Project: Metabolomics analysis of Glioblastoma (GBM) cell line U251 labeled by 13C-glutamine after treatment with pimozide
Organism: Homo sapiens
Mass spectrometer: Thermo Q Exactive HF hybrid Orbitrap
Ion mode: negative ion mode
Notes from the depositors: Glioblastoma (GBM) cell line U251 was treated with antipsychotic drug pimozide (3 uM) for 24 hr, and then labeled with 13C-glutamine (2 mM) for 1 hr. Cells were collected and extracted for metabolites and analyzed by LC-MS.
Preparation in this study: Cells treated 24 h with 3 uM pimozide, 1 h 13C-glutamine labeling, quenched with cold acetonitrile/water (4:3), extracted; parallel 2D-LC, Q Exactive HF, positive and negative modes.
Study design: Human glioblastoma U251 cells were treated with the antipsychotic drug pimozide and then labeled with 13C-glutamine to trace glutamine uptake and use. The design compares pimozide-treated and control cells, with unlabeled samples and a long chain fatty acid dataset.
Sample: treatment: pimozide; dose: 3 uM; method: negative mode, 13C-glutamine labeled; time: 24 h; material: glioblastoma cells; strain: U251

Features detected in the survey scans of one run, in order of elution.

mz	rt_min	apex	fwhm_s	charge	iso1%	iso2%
475.123	1.41	2.3e5	2	-	-	-
362.083	1.41	2.2e5	2	-	-	-
599.441	1.41	1.8e5	2	-	-	-
102.020	1.42	2.6e5	3	-	-	-
163.025	1.42	8.8e5	3	-	-	-
565.927	1.42	2.8e5	4	-	-	-
478.124	1.42	2.7e5	1	-	-	-
607.910	1.42	1.4e6	6	-	-	-
601.902	1.42	4.3e5	5	-	-	-
357.103	1.42	3.5e5	2	-	-	-
258.074	1.42	2.7e5	2	-	-	-
669.910	1.42	2.5e5	4	-	-	-
457.113	1.42	2.5e5	1	-	-	-
579.433	1.42	2.1e5	2	2	113	-
280.049	1.42	2.0e5	2	-	-	-
143.046	1.42	1.9e5	2	-	-	-
609.908	1.42	4.6e5	6	-	-	-
667.866	1.42	3.0e5	6	-	-	-
623.884	1.42	2.6e5	6	-	-	-
284.137	1.43	4.0e5	1	-	-	-
69.009	1.43	2.6e5	8	-	-	-
279.121	1.43	1.8e5	1	-	-	-
274.104	1.43	7.1e5	1	1	7	-
194.997	1.43	2.6e5	2	-	-	-
665.868	1.44	4.4e5	6	-	-	-
105.019	1.44	3.9e5	6	-	-	-
140.996	1.44	2.0e5	4	-	-	-
90.019	1.44	2.1e5	4	-	-	-
360.970	1.44	4.3e5	13	-	-	-
173.045	1.45	2.1e5	6	-	-	-
146.028	1.45	2.3e5	2	-	-	-
267.988	1.45	2.1e5	6	-	-	-
144.967	1.45	2.8e5	5	-	-	-
288.961	1.45	1.9e5	4	-	-	-
165.836	1.45	3.2e5	4	-	-	-
180.859	1.45	1.8e5	5	-	-	-
170.871	1.46	1.9e5	5	-	-	-
276.832	1.46	1.9e5	5	-	-	-
208.845	1.46	5.4e5	5	-	-	-
283.054	1.46	3.3e5	2	-	-	-
247.976	1.46	2.9e5	4	-	-	-
328.756	1.46	2.7e5	4	-	-	-
330.801	1.46	2.7e5	4	-	-	-
176.009	1.46	2.0e5	5	-	-	-
268.800	1.46	1.2e6	4	-	-	-
212.887	1.46	7.8e5	6	-	-	-
270.797	1.46	7.7e5	5	-	-	-
266.803	1.46	7.5e5	4	-	-	-
247.093	1.46	6.3e5	1	-	-	-
231.003	1.46	5.5e5	5	-	-	-
270.845	1.46	4.3e5	5	-	-	-
272.842	1.46	4.1e5	4	-	-	-
284.774	1.46	3.4e5	4	-	-	-
193.084	1.46	3.4e5	2	-	-	-
326.759	1.46	3.3e5	4	-	-	-
212.839	1.46	3.2e5	5	-	-	-
238.931	1.46	3.1e5	6	-	-	-
228.903	1.46	2.5e5	5	-	-	-
350.859	1.46	2.5e5	3	-	-	-
278.829	1.46	2.4e5	5	-	-	-
286.772	1.46	2.3e5	4	-	-	-
126.881	1.46	2.0e5	4	-	-	-
219.062	1.46	1.9e5	3	-	-	-
265.995	1.46	1.8e5	4	-	-	-
218.066	1.47	2.8e5	7	-	-	-
328.804	1.47	2.0e5	4	-	-	-
210.842	1.47	7.2e5	5	-	-	-
220.871	1.47	2.4e5	5	-	-	-
233.000	1.47	1.9e5	4	-	-	-
252.110	1.47	1.9e5	1	-	-	-
209.834	1.47	3.1e5	4	-	-	-
352.856	1.47	2.2e5	3	-	-	-
248.960	1.47	2.2e5	5	-	-	-
282.777	1.47	1.9e5	4	-	-	-
201.802	1.47	1.5e6	4	-	-	-
166.833	1.47	1.3e6	4	-	-	-
205.840	1.47	1.0e6	3	-	-	-
207.837	1.47	9.1e5	3	-	-	-
193.815	1.47	7.7e5	4	-	-	-
127.001	1.47	3.7e5	15	-	-	-
190.928	1.47	3.3e5	14	-	-	-
255.822	1.47	2.7e5	2	-	-	-
180.900	1.47	2.5e5	6	-	-	-
272.794	1.47	2.5e5	4	-	-	-
219.050	1.47	2.2e5	6	-	-	-
234.869	1.47	2.1e5	4	-	-	-
296.890	1.47	2.0e5	4	-	-	-
286.861	1.47	1.9e5	5	-	-	-
146.939	1.47	1.9e5	5	-	-	-
230.900	1.47	1.8e5	5	-	-	-
170.902	1.47	1.8e5	5	-	-	-
161.842	1.48	9.7e5	4	-	-	-
125.873	1.48	3.1e5	4	-	-	-
127.870	1.48	2.1e5	3	-	-	-
257.819	1.48	1.9e5	1	-	-	-
377.085	1.48	6.3e5	2	-	-	-
216.928	1.48	2.4e5	6	-	-	-
387.114	1.48	1.9e5	2	-	-	-
366.057	1.48	1.8e5	5	-	-	-
379.082	1.48	2.0e5	2	-	-	-
218.874	1.48	2.3e5	5	-	-	-
304.115	1.49	1.2e6	2	1	14	-
219.981	1.49	5.6e5	2	-	-	-
229.083	1.49	4.0e5	1	-	-	-
326.096	1.49	2.6e5	2	-	-	-
221.978	1.49	2.4e5	2	-	-	-
230.010	1.49	2.0e5	2	-	-	-
322.864	1.49	1.8e5	1	-	-	-
154.919	1.49	2.1e5	6	-	-	-
177.040	1.49	1.4e6	4	-	-	-
135.040	1.49	5.5e5	2	-	-	-
194.997	1.49	4.3e5	2	-	-	-
557.947	1.49	3.0e5	2	-	-	-
178.046	1.50	9.1e5	1	-	-	-
601.924	1.50	7.1e5	3	-	-	-
546.957	1.50	5.7e5	2	-	-	-
237.008	1.50	3.5e5	2	-	-	-
232.994	1.50	2.9e5	2	-	-	-
603.919	1.50	2.4e5	2	-	-	-
554.952	1.50	2.3e5	1	-	-	-
535.966	1.50	9.7e5	2	-	-	-
565.947	1.50	5.3e5	3	-	-	-
623.906	1.50	3.1e5	2	-	-	-
536.467	1.50	2.6e5	2	-	-	-
243.026	1.50	1.9e5	1	-	-	-
169.062	1.51	2.0e5	1	-	-	-
547.458	1.51	1.8e5	2	-	-	-
331.125	1.51	2.3e5	1	-	-	-
307.950	1.51	1.9e5	1	-	-	-
260.021	1.52	4.1e5	2	-	-	-
540.440	1.52	2.5e5	1	2	66	-
192.089	1.52	1.0e6	2	-	-	-
249.992	1.52	7.8e5	2	-	-	-
187.072	1.52	4.9e5	2	-	-	-
641.941	1.52	2.3e5	2	-	-	-
139.032	1.52	1.6e6	3	-	-	-
192.970	1.52	1.3e6	3	-	-	-
74.024	1.52	7.6e5	3	-	-	-
559.939	1.52	4.3e5	4	-	-	-
318.094	1.52	3.3e5	2	-	-	-
526.999	1.52	3.0e5	3	-	-	-
251.989	1.52	3.0e5	2	-	-	-
75.000	1.52	2.5e5	3	-	-	-
232.942	1.52	2.2e5	3	-	-	-
348.036	1.52	2.2e5	1	-	-	-
309.004	1.52	2.0e5	2	-	-	-
228.010	1.52	1.9e5	2	-	-	-
663.921	1.52	1.8e5	2	-	-	-
275.088	1.52	1.6e6	2	1	10	-
222.983	1.52	4.9e5	3	-	-	-
285.122	1.52	2.9e5	1	-	-	-
92.034	1.53	1.0e6	3	-	-	-
297.044	1.53	1.7e6	2	-	-	-
205.015	1.53	1.0e6	3	-	-	-
201.001	1.53	1.0e6	3	-	-	-
315.013	1.53	4.9e5	2	-	-	-
279.034	1.53	2.6e5	2	-	-	-
310.999	1.53	2.2e5	2	-	-	-
138.033	1.53	1.8e5	2	-	-	-
71.014	1.53	6.7e5	4	-	-	-
138.028	1.53	4.2e5	3	-	-	-
72.993	1.53	2.8e5	3	-	-	-
252.945	1.53	4.0e5	3	-	-	-
204.012	1.53	2.7e5	2	-	-	-
193.983	1.54	1.2e6	3	-	-	-
292.027	1.54	1.1e6	2	-	-	-
296.041	1.54	1.0e6	2	-	-	-
295.037	1.54	5.6e5	2	-	-	-
256.987	1.54	5.3e5	3	-	-	-
336.995	1.54	2.7e5	3	-	-	-
250.928	1.54	2.4e5	3	-	-	-
212.955	1.54	1.5e6	3	1	4	31
252.973	1.54	5.5e5	3	-	-	-
226.997	1.54	5.4e5	3	-	-	-
248.931	1.54	4.2e5	3	-	-	-
274.927	1.54	3.8e5	3	-	-	-
294.034	1.54	3.3e5	2	-	-	-
350.989	1.54	3.2e5	2	-	-	-
278.968	1.54	2.1e5	1	-	-	-
274.955	1.54	2.1e5	1	-	-	-
319.026	1.54	1.8e5	2	-	-	-
216.968	1.54	1.4e6	3	-	-	-
196.983	1.54	1.3e6	3	-	-	-
218.965	1.54	4.6e5	3	-	-	-
215.965	1.54	4.3e5	3	-	-	-
195.980	1.54	4.2e5	3	-	-	-
192.979	1.54	4.2e5	3	-	-	-
272.910	1.54	3.1e5	3	-	-	-
276.923	1.54	2.8e5	3	-	-	-
254.942	1.54	2.6e5	3	-	-	-
91.031	1.54	2.2e5	2	-	-	-
270.913	1.55	4.5e5	3	-	-	-
196.073	1.55	2.6e5	1	-	-	-
628.056	1.55	2.6e5	7	-	-	-
119.035	1.55	2.3e5	3	-	-	-
219.050	1.55	1.8e5	7	-	-	-
460.078	1.55	1.9e5	1	-	-	-
162.023	1.56	1.4e6	2	-	-	-
219.981	1.56	4.0e5	2	-	-	-
230.010	1.56	2.5e5	1	-	-	-
